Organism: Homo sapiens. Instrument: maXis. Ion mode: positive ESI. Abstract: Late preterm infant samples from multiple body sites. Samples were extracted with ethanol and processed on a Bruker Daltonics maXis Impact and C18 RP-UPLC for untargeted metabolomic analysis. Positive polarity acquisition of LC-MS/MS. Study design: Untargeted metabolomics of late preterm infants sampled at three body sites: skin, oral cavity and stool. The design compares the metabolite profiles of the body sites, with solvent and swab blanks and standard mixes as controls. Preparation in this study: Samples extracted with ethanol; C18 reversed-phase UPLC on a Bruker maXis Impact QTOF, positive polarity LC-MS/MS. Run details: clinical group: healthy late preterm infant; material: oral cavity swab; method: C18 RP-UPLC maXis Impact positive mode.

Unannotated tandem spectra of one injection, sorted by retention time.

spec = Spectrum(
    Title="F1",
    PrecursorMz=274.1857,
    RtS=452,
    data=[(100.9927,0.15),(119.0046,0.15),(126.0463,0.12),(137.0139,0.13),(139.0541,0.28),(145.0208,0.15),(148.0610,0.19),(154.9469,0.07),(161.0690,0.70),(163.0310,0.50),(181.0415,0.39),(183.0822,0.55),(189.0476,0.26),(207.0578,1.00),(210.9718,0.19),(225.0710,0.18),(226.9663,0.07),(228.9843,0.22),(233.0743,0.31),(251.0859,0.77),(267.0346,0.08),(274.1875,0.61)]
)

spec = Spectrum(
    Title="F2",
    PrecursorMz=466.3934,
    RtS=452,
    data=[(71.0871,0.17),(83.0872,0.03),(85.1028,0.24),(87.0447,0.03),(89.0613,1.00),(90.0633,0.04),(97.1031,0.05),(107.0724,0.04),(133.0888,0.82),(134.0917,0.06),(151.1007,0.03),(162.9850,0.03),(177.1161,0.20),(178.1194,0.03),(180.9928,0.08),(183.2142,0.04),(195.1264,0.06),(239.1531,0.09),(252.1719,0.07),(274.1831,0.04),(283.1808,0.08),(431.2574,0.03)]
)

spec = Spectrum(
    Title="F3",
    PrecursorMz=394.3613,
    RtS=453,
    data=[(71.0875,0.09),(85.1030,0.25),(89.0613,1.00),(107.0721,0.09),(133.0886,0.83),(134.0928,0.08),(151.1006,0.17),(159.1196,0.07),(177.1152,0.14),(179.0012,0.06),(182.0580,0.06),(183.2155,0.06),(195.1268,0.69),(196.1319,0.10),(207.0589,0.07),(230.1575,0.13),(233.0735,0.06),(249.0420,0.09),(251.0877,0.08),(277.1015,0.08),(293.0715,0.06),(377.3338,0.13)]
)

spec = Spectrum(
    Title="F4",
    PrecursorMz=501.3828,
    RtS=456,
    data=[(318.2114,0.01),(319.1402,0.01),(337.2122,0.01),(393.2373,0.01),(443.3440,0.04),(444.3422,0.01),(499.3277,0.01),(499.3682,0.03),(501.3832,1.00)]
)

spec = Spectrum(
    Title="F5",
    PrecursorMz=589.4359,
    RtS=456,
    data=[(89.0609,0.01),(409.3554,0.03),(410.3569,0.01),(427.3647,0.01),(531.3963,0.02),(547.3636,0.01),(587.4261,0.02),(589.4374,1.00)]
)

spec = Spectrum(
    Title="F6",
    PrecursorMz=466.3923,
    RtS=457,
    data=[(69.0721,0.03),(71.0860,0.11),(83.0862,0.02),(85.1026,0.19),(87.0460,0.03),(89.0612,1.00),(90.0634,0.03),(97.1039,0.06),(99.1185,0.04),(113.1338,0.04),(127.1503,0.03),(133.0886,0.71),(134.0917,0.07),(151.1003,0.04),(177.1160,0.25),(178.1213,0.03),(183.2139,0.05),(195.1270,0.08),(239.1553,0.08),(274.1866,0.03),(283.1806,0.15),(296.1996,0.03)]
)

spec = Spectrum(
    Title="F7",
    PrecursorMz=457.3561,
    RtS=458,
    data=[(135.1195,0.01),(189.1673,0.03),(207.1789,0.06),(208.1832,0.01),(215.1441,0.01),(229.1641,0.06),(230.1661,0.01),(231.1792,0.01),(233.1595,0.04),(247.1745,0.02),(275.1183,0.01),(297.2290,0.01),(335.1726,0.01),(399.3170,0.03),(400.3169,0.01),(419.3387,0.01),(437.3502,0.03),(438.3544,0.01),(455.3572,0.03),(457.3576,1.00)]
)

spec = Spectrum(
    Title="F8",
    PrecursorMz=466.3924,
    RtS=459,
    data=[(71.0868,0.12),(85.1033,0.23),(87.0458,0.05),(89.0614,1.00),(90.0639,0.04),(97.1022,0.04),(107.0737,0.06),(111.1193,0.03),(113.1350,0.04),(127.1508,0.06),(133.0880,0.86),(134.0924,0.05),(151.1008,0.03),(177.1152,0.19),(178.1190,0.04),(183.2143,0.04),(195.1261,0.07),(239.1545,0.10),(240.1612,0.03),(283.1810,0.12),(431.2560,0.04),(463.3111,0.04)]
)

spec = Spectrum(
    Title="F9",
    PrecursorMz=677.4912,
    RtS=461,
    data=[(133.0877,0.01),(337.1114,0.08),(338.1139,0.01),(355.2912,0.01),(365.1430,0.16),(366.1472,0.03),(674.4617,0.01),(675.4170,0.01),(675.4713,0.02),(677.4926,1.00)]
)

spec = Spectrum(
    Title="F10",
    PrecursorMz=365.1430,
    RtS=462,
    data=[(89.0636,0.05),(105.0352,0.06),(161.0661,0.06),(207.0595,0.15),(215.0188,0.05),(243.1109,0.06),(251.0877,0.07),(317.1825,0.08),(335.1965,0.10),(363.2389,0.08),(365.1440,1.00)]
)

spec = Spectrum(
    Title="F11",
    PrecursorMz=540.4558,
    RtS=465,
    data=[(85.1030,0.04),(89.0618,0.19),(102.0928,0.09),(103.0408,0.04),(123.1181,0.20),(133.0878,0.26),(134.0901,0.02),(177.1162,0.12),(197.2283,0.04),(283.1791,0.03),(283.2690,0.22),(284.2726,0.05),(285.2803,0.03),(300.2995,0.03),(327.2055,0.10),(340.3275,1.00),(341.3309,0.27),(366.3454,0.05),(503.3372,0.02),(523.4291,0.05),(524.4303,0.02),(538.3543,0.03)]
)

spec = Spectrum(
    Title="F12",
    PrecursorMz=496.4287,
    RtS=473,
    data=[(71.0875,0.09),(85.1025,0.16),(89.0611,0.91),(109.1026,0.09),(133.0876,1.00),(154.0867,0.07),(177.1143,0.32),(195.1279,0.15),(197.2324,0.08),(215.0266,0.08),(239.1537,0.17),(283.1801,0.23),(285.0709,0.12),(493.3343,0.52),(494.3403,0.35)]
)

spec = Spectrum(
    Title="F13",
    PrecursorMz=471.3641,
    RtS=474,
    data=[(93.0721,0.02),(143.0724,0.02),(145.1042,0.02),(229.1603,0.02),(367.2903,0.02),(383.3353,0.08),(384.3447,0.03),(409.3143,0.02),(413.3358,0.02),(423.3350,0.02),(425.3488,0.10),(426.3557,0.03),(453.1848,0.01),(453.3423,0.26),(454.3493,0.07),(455.3485,0.02),(469.3434,0.04),(471.3712,1.00)]
)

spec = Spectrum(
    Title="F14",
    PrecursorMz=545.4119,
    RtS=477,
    data=[(233.0835,0.01),(289.2655,0.01),(333.2824,0.01),(337.1090,0.05),(338.1116,0.01),(359.2138,0.01),(389.2571,0.02),(447.3018,0.01),(543.3454,0.02),(543.3912,0.02),(545.4124,1.00)]
)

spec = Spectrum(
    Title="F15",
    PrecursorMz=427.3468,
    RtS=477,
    data=[(95.0858,0.03),(133.1031,0.02),(145.1034,0.03),(171.1210,0.03),(175.1135,0.02),(411.3712,0.02),(427.3466,1.00)]
)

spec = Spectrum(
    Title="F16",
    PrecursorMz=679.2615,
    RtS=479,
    data=[(133.0876,0.03),(243.1023,0.01),(333.2828,0.02),(337.1100,0.49),(338.1136,0.09),(339.1150,0.01),(349.2705,0.01),(350.2618,0.03),(350.7629,0.01),(353.2723,0.05),(365.1423,1.00),(366.1447,0.22),(367.1474,0.03),(677.4911,0.36)]
)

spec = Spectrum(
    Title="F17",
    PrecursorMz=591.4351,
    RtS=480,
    data=[(81.0702,0.02),(157.1035,0.01),(393.3589,0.02),(411.3691,1.00),(412.3723,0.31),(413.3754,0.04),(429.3811,0.04),(589.4382,0.18),(591.4427,0.02)]
)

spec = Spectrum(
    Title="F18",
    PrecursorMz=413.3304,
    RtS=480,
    data=[(121.1048,0.03),(149.0607,0.02),(157.1009,0.02),(159.1163,0.02),(313.2147,0.02),(331.2158,0.05),(335.1761,0.02),(393.3616,0.02),(411.3058,0.02),(411.3667,0.13),(413.3296,1.00)]
)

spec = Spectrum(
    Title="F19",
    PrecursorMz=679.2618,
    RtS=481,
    data=[(133.0892,0.01),(337.1096,0.22),(338.1149,0.04),(365.1417,0.49),(366.1457,0.11),(367.1487,0.02),(411.3712,0.01),(677.4912,1.00)]
)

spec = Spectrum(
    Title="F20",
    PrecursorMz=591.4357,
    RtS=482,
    data=[(81.0728,0.01),(157.1023,0.01),(393.3593,0.02),(411.3688,1.00),(412.3723,0.31),(413.3766,0.05),(429.3764,0.03),(430.3836,0.01),(589.4377,0.19),(591.4391,0.01)]
)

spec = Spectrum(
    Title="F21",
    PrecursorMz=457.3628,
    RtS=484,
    data=[(95.0868,0.02),(109.1024,0.02),(121.1024,0.04),(133.1042,0.02),(135.1185,0.02),(137.1340,0.02),(149.1341,0.02),(161.1356,0.03),(175.1502,0.03),(187.1520,0.04),(189.1660,0.02),(203.1459,0.02),(215.1454,0.02),(403.3435,0.02),(421.3535,0.26),(422.3573,0.09),(437.3484,0.15),(438.3553,0.05),(439.3647,0.11),(440.3715,0.04),(455.3594,1.00),(457.3577,0.76)]
)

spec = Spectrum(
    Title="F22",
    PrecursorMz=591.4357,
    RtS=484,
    data=[(411.3688,0.15),(412.3730,0.05),(589.4378,1.00)]
)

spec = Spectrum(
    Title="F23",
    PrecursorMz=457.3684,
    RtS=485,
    data=[(121.1020,0.03),(123.1196,0.02),(133.1037,0.05),(135.1202,0.03),(149.1340,0.03),(159.1185,0.03),(161.1353,0.03),(173.1355,0.03),(175.1501,0.07),(187.1523,0.03),(193.1628,0.03),(215.1466,0.05),(403.3429,0.03),(419.3337,0.03),(421.3524,0.35),(422.3554,0.17),(423.3628,0.03),(437.3480,0.17),(438.3546,0.05),(439.3633,0.12),(440.3682,0.04),(455.3592,1.00)]
)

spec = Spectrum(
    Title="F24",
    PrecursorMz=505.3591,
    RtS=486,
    data=[(265.2555,0.02),(339.2297,0.02),(501.3907,0.01),(502.3860,0.69),(503.3909,0.27),(505.3571,1.00)]
)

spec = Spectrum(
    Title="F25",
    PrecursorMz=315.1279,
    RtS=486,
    data=[(95.0510,0.01),(105.0346,0.38),(106.0380,0.02),(149.0618,1.00),(150.0662,0.10)]
)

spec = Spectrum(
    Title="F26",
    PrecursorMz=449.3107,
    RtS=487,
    data=[(133.0882,0.03),(182.9551,0.05),(184.9514,0.04),(186.9502,0.02),(321.2445,0.02),(339.2222,0.02),(355.1937,0.02),(362.2580,0.02),(429.3405,0.02),(447.3119,0.03),(449.3099,1.00)]
)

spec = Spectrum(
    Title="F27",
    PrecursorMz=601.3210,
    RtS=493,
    data=[(177.0316,0.02),(179.0708,0.12),(180.0765,0.02),(259.0385,0.13),(260.0448,0.02),(315.1017,0.28),(316.1033,0.04),(365.1423,0.03),(415.1217,0.02),(443.1911,0.03),(471.1813,0.10),(472.1819,0.03),(499.2478,0.07),(500.2494,0.02),(501.2643,0.04),(502.2722,0.02),(527.2466,0.15),(528.2441,0.03),(545.2554,0.13),(546.2625,0.04),(599.4232,0.13),(601.3203,1.00)]
)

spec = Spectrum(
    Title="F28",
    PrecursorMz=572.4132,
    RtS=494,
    data=[(139.1151,0.08),(159.1171,0.05),(261.1161,0.20),(337.1081,0.31),(350.3257,0.06),(365.1433,0.20),(569.3566,0.13),(569.4089,1.00),(570.3616,0.12),(570.4091,0.52)]
)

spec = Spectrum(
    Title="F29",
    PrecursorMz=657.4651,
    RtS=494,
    data=[(133.0884,0.05),(337.1088,0.08),(338.1118,0.08),(339.1166,0.06),(340.1208,0.04),(654.4374,0.05),(655.3964,0.04),(655.4566,0.18),(657.4647,1.00)]
)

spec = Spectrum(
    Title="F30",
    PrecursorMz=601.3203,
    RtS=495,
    data=[(177.0325,0.03),(179.0710,0.17),(259.0378,0.19),(260.0390,0.02),(315.1025,0.43),(316.1047,0.05),(371.1277,0.02),(427.1909,0.03),(443.1858,0.04),(445.1997,0.03),(471.1834,0.11),(472.1883,0.02),(489.1984,0.02),(499.2518,0.12),(500.2544,0.03),(501.2664,0.06),(527.2455,0.16),(528.2527,0.05),(545.2582,0.19),(546.2595,0.03),(599.4242,0.05),(601.3206,1.00)]
)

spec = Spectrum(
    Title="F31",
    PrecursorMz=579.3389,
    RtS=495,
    data=[(145.0075,0.03),(152.9969,0.05),(162.9822,0.08),(180.9926,0.37),(191.0150,0.04),(199.0025,0.09),(216.9924,0.08),(219.0095,0.09),(235.0043,0.38),(236.0069,0.03),(237.0550,0.06),(244.9889,0.21),(262.9993,1.00),(264.0022,0.09),(275.0701,0.02),(281.0093,0.04),(291.0653,0.04),(319.0633,0.12),(337.0715,0.03),(375.1292,0.04),(393.1360,0.06),(449.1980,0.05)]
)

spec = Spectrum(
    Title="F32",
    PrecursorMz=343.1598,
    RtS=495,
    data=[(105.0350,1.00),(106.0382,0.09),(163.0781,0.99),(164.0800,0.12),(341.2669,0.04)]
)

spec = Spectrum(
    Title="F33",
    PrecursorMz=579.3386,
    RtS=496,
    data=[(152.9978,0.08),(162.9809,0.10),(180.9926,0.50),(191.0133,0.03),(199.0030,0.09),(216.9924,0.09),(219.0080,0.10),(235.0036,0.36),(236.0075,0.02),(237.0542,0.08),(244.9881,0.23),(262.9990,1.00),(264.0037,0.09),(281.0109,0.04),(291.0670,0.03),(293.1204,0.03),(319.0629,0.13),(337.0728,0.02),(347.1320,0.02),(375.1236,0.05),(393.1355,0.05),(449.2034,0.06)]
)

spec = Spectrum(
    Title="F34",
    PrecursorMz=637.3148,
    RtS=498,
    data=[(147.1189,0.07),(148.1211,0.01),(161.1348,0.01),(189.1657,0.02),(239.0497,0.03),(295.1131,0.02),(337.0293,0.24),(337.1122,0.01),(338.0315,0.03),(393.0919,0.38),(394.0962,0.06),(411.0995,0.01),(449.1562,0.01),(469.1238,0.07),(470.1306,0.01),(525.1876,0.32),(526.1912,0.07),(527.1952,0.02),(581.2513,1.00),(582.2554,0.30),(583.2567,0.05),(637.3159,0.32)]
)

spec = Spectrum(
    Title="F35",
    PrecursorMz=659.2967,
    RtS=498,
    data=[(601.3226,0.02),(639.3229,0.03),(656.4702,0.02),(657.3254,0.02),(657.3735,0.02),(657.4633,0.56),(659.2961,1.00)]
)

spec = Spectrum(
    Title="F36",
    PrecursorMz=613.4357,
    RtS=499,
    data=[(133.0899,0.05),(177.1131,0.03),(261.1355,0.03),(317.1756,0.06),(610.4169,0.08),(611.4134,0.08),(613.4350,1.00)]
)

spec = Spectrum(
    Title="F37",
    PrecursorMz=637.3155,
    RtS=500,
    data=[(147.1180,0.09),(189.1682,0.02),(239.0505,0.06),(283.2679,0.04),(295.1105,0.02),(325.2036,0.02),(337.0287,0.28),(337.1070,0.02),(338.0340,0.05),(393.0934,0.43),(394.0977,0.07),(469.1248,0.05),(470.1298,0.02),(525.1866,0.37),(526.1904,0.09),(527.1944,0.02),(581.1296,0.02),(581.2513,1.00),(582.2549,0.30),(583.2571,0.06),(635.4538,0.02),(637.3137,0.35)]
)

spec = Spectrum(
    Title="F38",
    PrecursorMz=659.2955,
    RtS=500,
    data=[(337.1074,0.04),(453.3410,0.03),(583.2585,0.04),(640.3253,0.04),(656.4537,0.06),(657.3413,0.03),(657.4638,0.73),(659.2979,1.00)]
)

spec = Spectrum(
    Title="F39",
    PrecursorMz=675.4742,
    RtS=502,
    data=[(163.0665,0.01),(215.1290,0.01),(283.2697,0.02),(284.2716,0.01),(337.0341,0.01),(337.1091,0.52),(338.1129,0.04),(365.0806,0.02),(365.1406,1.00),(366.1452,0.10),(581.2534,0.02),(637.3111,0.03),(672.4438,0.03),(672.4930,0.02),(673.4534,0.06),(673.4957,0.07),(675.4742,0.59)]
)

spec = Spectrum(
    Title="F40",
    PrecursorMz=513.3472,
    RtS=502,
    data=[(275.1131,0.20),(455.3358,0.05),(511.3615,0.13),(513.3476,1.00)]
)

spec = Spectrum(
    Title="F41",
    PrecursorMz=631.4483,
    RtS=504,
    data=[(285.2711,0.02),(628.4244,0.02),(628.9222,0.03),(629.4695,0.12),(631.4490,1.00)]
)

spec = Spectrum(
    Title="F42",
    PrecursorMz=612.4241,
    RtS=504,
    data=[(89.0582,0.02),(117.0932,0.04),(133.0876,0.03),(186.1269,0.02),(189.1651,0.02),(233.1792,0.02),(269.1404,0.03),(283.2672,0.16),(284.2736,0.04),(295.1954,0.03),(447.2955,0.03),(609.3333,0.06),(609.4232,0.07),(609.9092,0.03),(610.3600,0.03),(610.4170,0.06),(612.4241,1.00)]
)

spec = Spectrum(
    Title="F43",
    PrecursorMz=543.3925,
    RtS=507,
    data=[(177.0580,0.02),(251.0610,0.03),(279.1306,0.02),(337.1089,0.05),(500.3534,0.02),(540.3628,0.03),(540.3904,0.03),(541.3552,0.03),(541.4142,0.10),(543.3943,1.00)]
)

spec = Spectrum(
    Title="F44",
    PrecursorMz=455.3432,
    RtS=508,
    data=[(149.0624,0.06),(149.1364,0.03),(217.1664,0.03),(255.2131,0.03),(407.3386,0.03),(437.3466,0.11),(453.3401,0.08),(455.3410,1.00)]
)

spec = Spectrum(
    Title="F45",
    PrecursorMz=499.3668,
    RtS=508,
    data=[(496.3403,0.04),(497.3370,0.07),(497.3896,0.08),(499.3688,1.00)]
)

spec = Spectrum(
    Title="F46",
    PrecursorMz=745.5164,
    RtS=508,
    data=[(309.2841,0.05),(311.2887,0.03),(337.1081,0.02),(429.3757,0.02),(742.5033,0.02),(743.5140,0.05),(745.5163,1.00)]
)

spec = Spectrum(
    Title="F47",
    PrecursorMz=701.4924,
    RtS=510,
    data=[(89.0629,0.02),(309.2809,0.03),(337.1061,0.04),(363.1624,0.02),(365.1409,0.04),(407.0590,0.01),(698.4841,0.02),(699.4736,0.05),(701.4887,1.00)]
)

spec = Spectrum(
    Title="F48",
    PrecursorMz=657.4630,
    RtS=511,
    data=[(105.0360,0.02),(177.1110,0.03),(309.2866,0.02),(310.2856,0.02),(337.1096,0.04),(338.1124,0.03),(339.1148,0.06),(340.1162,0.02),(654.4254,0.02),(654.4644,0.03),(654.5233,0.02),(655.4356,0.04),(657.4644,1.00)]
)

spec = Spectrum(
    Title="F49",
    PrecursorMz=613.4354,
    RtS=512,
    data=[(274.1767,0.01),(275.1087,0.01),(310.2884,0.01),(311.2920,0.01),(317.1758,0.03),(337.1141,0.01),(427.3559,0.01),(443.3368,0.01),(611.4153,0.10),(611.9166,0.04),(613.4373,1.00)]
)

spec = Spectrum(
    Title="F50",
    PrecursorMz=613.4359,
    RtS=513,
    data=[(279.2357,0.02),(317.1777,0.08),(337.1068,0.03),(609.9207,0.02),(611.3000,0.02),(611.4116,0.14),(611.9176,0.07),(613.4355,1.00)]
)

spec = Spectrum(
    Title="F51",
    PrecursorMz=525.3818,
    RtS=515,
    data=[(211.0940,0.05),(339.2928,0.04),(522.3578,0.03),(522.6057,0.15),(523.3732,0.33),(523.6062,0.05),(525.3838,1.00)]
)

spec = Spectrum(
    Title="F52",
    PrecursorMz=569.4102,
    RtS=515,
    data=[(89.0596,0.06),(337.1035,0.05),(566.3819,0.04),(566.4323,0.04),(567.3256,0.05),(567.4143,0.04),(569.4091,1.00)]
)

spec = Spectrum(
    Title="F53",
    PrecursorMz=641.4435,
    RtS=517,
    data=[(117.0901,0.03),(133.0914,0.02),(155.1100,0.01),(175.1360,0.02),(303.1475,0.01),(305.1589,0.07),(306.1682,0.02),(325.2032,0.04),(337.1075,0.02),(389.2584,0.02),(447.2982,0.02),(638.4203,0.04),(639.4346,0.04),(641.4453,1.00)]
)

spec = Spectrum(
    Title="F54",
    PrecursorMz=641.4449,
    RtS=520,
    data=[(99.0814,0.02),(117.0927,0.02),(133.0866,0.04),(157.1248,0.02),(305.1633,0.06),(325.2019,0.05),(337.1092,0.06),(389.2538,0.04),(447.3047,0.02),(637.9120,0.02),(638.4432,0.03),(639.4025,0.05),(639.4559,0.03),(641.4463,1.00)]
)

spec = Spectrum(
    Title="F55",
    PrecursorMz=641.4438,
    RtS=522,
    data=[(139.1125,0.05),(175.1319,0.05),(305.1608,0.16),(325.1996,0.07),(337.1083,0.15),(447.3033,0.04),(563.3850,0.04),(638.4295,0.05),(638.5128,0.05),(638.9214,0.04),(639.4148,0.05),(639.4459,0.07),(641.4460,1.00)]
)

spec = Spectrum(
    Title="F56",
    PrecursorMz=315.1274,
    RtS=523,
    data=[(105.0341,0.43),(106.0378,0.03),(149.0617,1.00),(150.0641,0.11),(313.3719,0.02)]
)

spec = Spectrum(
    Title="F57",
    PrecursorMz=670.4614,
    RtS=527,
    data=[(117.0939,0.04),(365.1411,0.03),(667.3987,0.03),(667.4941,0.06),(667.5254,0.10),(668.4802,0.03),(668.5267,0.06),(670.4660,1.00)]
)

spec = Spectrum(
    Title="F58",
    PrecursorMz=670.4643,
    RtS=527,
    data=[(99.0835,0.02),(117.0939,0.03),(175.1360,0.02),(331.2136,0.02),(337.1114,0.02),(389.2575,0.03),(447.3004,0.03),(667.4406,0.03),(667.5078,0.07),(667.9487,0.03),(668.5259,0.02),(670.4659,1.00)]
)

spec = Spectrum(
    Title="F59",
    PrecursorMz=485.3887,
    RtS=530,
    data=[(483.3558,0.07),(485.3875,1.00)]
)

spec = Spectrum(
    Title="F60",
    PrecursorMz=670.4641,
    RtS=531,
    data=[(117.0914,0.04),(175.1337,0.04),(186.1279,0.02),(233.1791,0.01),(331.2177,0.02),(337.1142,0.01),(371.2482,0.01),(389.2585,0.02),(407.2062,0.03),(447.3069,0.03),(448.2921,0.01),(505.3425,0.03),(506.3557,0.01),(563.3865,0.02),(564.3892,0.01),(621.4273,0.01),(666.9632,0.01),(667.4594,0.03),(667.5263,0.03),(668.4172,0.02),(668.4546,0.02),(670.4652,1.00)]
)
